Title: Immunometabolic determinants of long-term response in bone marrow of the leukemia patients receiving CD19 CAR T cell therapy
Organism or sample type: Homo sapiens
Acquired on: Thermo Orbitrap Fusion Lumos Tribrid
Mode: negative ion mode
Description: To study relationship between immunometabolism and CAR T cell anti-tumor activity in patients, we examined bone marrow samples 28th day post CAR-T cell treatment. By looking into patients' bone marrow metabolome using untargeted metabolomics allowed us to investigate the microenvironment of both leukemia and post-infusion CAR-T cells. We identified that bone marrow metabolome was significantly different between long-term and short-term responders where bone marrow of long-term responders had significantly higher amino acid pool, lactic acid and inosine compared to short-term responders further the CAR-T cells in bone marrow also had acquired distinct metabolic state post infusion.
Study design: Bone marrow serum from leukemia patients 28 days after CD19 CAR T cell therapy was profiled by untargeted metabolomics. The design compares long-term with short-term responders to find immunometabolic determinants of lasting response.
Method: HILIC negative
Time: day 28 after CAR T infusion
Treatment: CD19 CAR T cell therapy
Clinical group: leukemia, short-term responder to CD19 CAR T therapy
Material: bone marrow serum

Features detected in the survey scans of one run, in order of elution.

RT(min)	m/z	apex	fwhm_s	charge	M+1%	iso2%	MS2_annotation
0.05	283.2642	2.1e7	5	1	20	2
0.05	255.2329	1.9e7	3	1	18	2
0.05	146.9659	1.4e6	3	-	-	-
0.05	227.2017	1.3e6	3	1	12	-
0.10	116.9287	5.4e6	2	-	-	-
0.11	141.0169	2.7e6	48	-	-	-
0.20	89.0246	2.8e6	2	-	-	-	C3H5O3-
0.25	119.0169	1.4e6	48	1	5	-
0.51	325.1844	4.0e6	48	-	-	-	C18H29O3S-
0.52	116.9287	6.1e6	2	-	-	-
0.56	112.9856	1.2e7	43	-	-	-
0.72	298.9430	5.9e6	3	1	4	4
0.72	431.0729	2.3e6	3	1	23	33
0.73	246.9505	1.3e6	3	-	-	-
0.74	447.0677	1.8e7	3	1	25	36
0.74	463.0629	4.2e6	4	1	22	34
0.74	297.1529	1.9e6	48	1	18	-	C16H25O3S-
0.75	244.9082	6.6e6	3	1	9	97
0.75	248.9023	2.0e6	3	1	8	12
0.75	339.2000	2.0e6	49	-	-	-
0.76	271.0059	1.7e7	3	2	25	-
0.76	272.0044	6.6e6	2	2	25	-
0.76	220.9414	3.0e6	3	1	6	58	C7H3Cl2O4-
0.76	266.8886	2.8e6	3	1	7	24
0.76	310.8384	2.7e6	4	1	9	46
0.76	445.0524	2.7e6	2	1	23	-
0.76	264.8908	2.2e6	3	1	6	-
0.76	365.0951	2.0e6	3	1	22	30
0.76	495.3154	1.7e6	3	1	31	-
0.76	308.8405	1.4e6	3	1	6	-
0.77	116.9285	7.5e6	20	-	-	-
0.77	311.1687	5.1e6	48	-	-	-	C17H27O3S-
0.77	509.3309	1.7e6	2	1	30	-
0.78	406.1218	2.2e6	3	1	26	29
0.78	259.0281	1.8e6	3	1	10	-
0.79	437.0550	2.3e6	2	1	20	-	C19H17O10S-
0.80	431.0727	8.9e6	2	1	22	35
0.80	229.0539	6.9e6	2	1	11	4	C10H13O4S-
0.80	410.1643	1.4e6	3	1	19	-	C20H28NO6S-
0.81	203.0019	3.5e7	4	1	8	5	C7H7O5S-
0.81	230.9968	1.1e7	3	1	9	78
0.81	204.9811	3.3e6	4	1	6	-
0.82	461.0471	7.8e7	2	1	25	36
0.82	188.9863	3.2e7	2	1	6	5	C6H5O5S-
0.82	213.0226	1.3e7	2	-	-	-	C9H9O4S-
0.82	112.9856	1.3e7	10	-	-	-
0.82	381.0900	2.4e6	2	1	25	30
0.82	483.0289	1.6e6	2	-	-	-
0.82	109.0295	1.4e6	3	-	-	-
0.83	273.0802	1.5e7	2	1	13	-	C12H17O5S-
0.83	199.0071	4.7e6	2	-	-	-	C8H7O4S-
0.83	378.1018	3.3e6	3	1	20	-	C18H20NO6S-
0.83	321.2107	2.0e6	2	-	-	-
0.83	201.0228	1.9e6	2	-	-	-
0.83	223.0071	1.3e6	2	-	-	-
0.84	473.2830	1.3e7	2	1	31	4	C28H42O4P-
0.84	293.1760	6.9e6	49	1	13	-	C17H25O4-
0.84	352.0862	6.2e6	2	1	17	-	C16H18NO6S-
0.85	79.9573	1.2e7	5	-	-	-
0.85	179.8829	2.6e6	6	-	-	-
0.86	187.0069	1.6e9	2	1	8	4	C7H7O4S-
0.86	107.0502	3.4e7	3	1	7	-	C7H7O-
0.86	172.9915	2.0e7	3	1	6	4
0.86	265.1479	1.1e7	2	1	11	-
0.86	79.9574	9.5e6	3	-	-	-
0.86	465.3049	7.3e6	2	1	28	-
0.86	505.3363	6.3e6	2	1	29	-
0.86	375.0217	4.2e6	2	1	20	9	C14H15O8S2-
0.86	266.9639	3.0e6	2	-	-	-	C7H7O7S2-
0.86	80.9652	1.9e6	3	-	-	-
0.86	507.3514	1.6e6	2	1	31	-
0.88	479.2842	5.4e6	2	1	29	-
0.88	397.0036	3.1e6	5	1	15	9	C14H14NaO8S2-
0.88	153.0194	2.8e6	2	1	6	-	C7H5O4-
0.89	165.0409	7.5e6	4	1	4	7
0.89	313.0787	5.0e6	3	1	21	13
0.89	91.0221	2.3e6	3	-	-	-
0.89	149.0096	2.0e6	3	-	-	-
0.89	297.0473	1.9e6	3	1	16	-
0.90	223.0284	1.2e7	3	-	-	-
0.90	239.0597	1.2e7	4	-	-	-
0.90	355.0894	1.3e6	4	1	22	-
0.91	245.0489	4.7e7	3	1	11	4	C10H13O5S-
0.91	367.2643	6.2e6	2	1	25	-
0.91	250.1448	2.3e6	3	-	-	-
0.92	351.1638	2.0e6	4	-	-	-	C19H27O4S-
0.93	339.2001	1.3e7	3	1	26	-
0.93	112.9856	1.1e7	6	1	4	-
0.93	381.0285	5.3e6	2	-	-	-	C16H13O9S-
0.93	353.1795	2.5e6	3	-	-	-
0.94	365.0952	1.9e9	3	1	24	31	Atovaquone, C22H19ClO3 [M-H]-
0.94	395.1899	3.0e7	2	1	21	-
0.94	325.1845	2.5e7	2	1	21	5
0.94	91.2755	3.4e6	3	-	-	-
0.94	91.2737	2.8e6	3	-	-	-
0.94	178.2951	2.7e6	2	-	-	-
0.94	366.1087	2.6e6	4	-	-	-
0.94	364.0870	1.4e6	4	-	-	-
0.95	311.1689	2.1e7	3	1	19	5	C17H27O3S-
0.95	427.2163	1.1e7	2	1	28	-
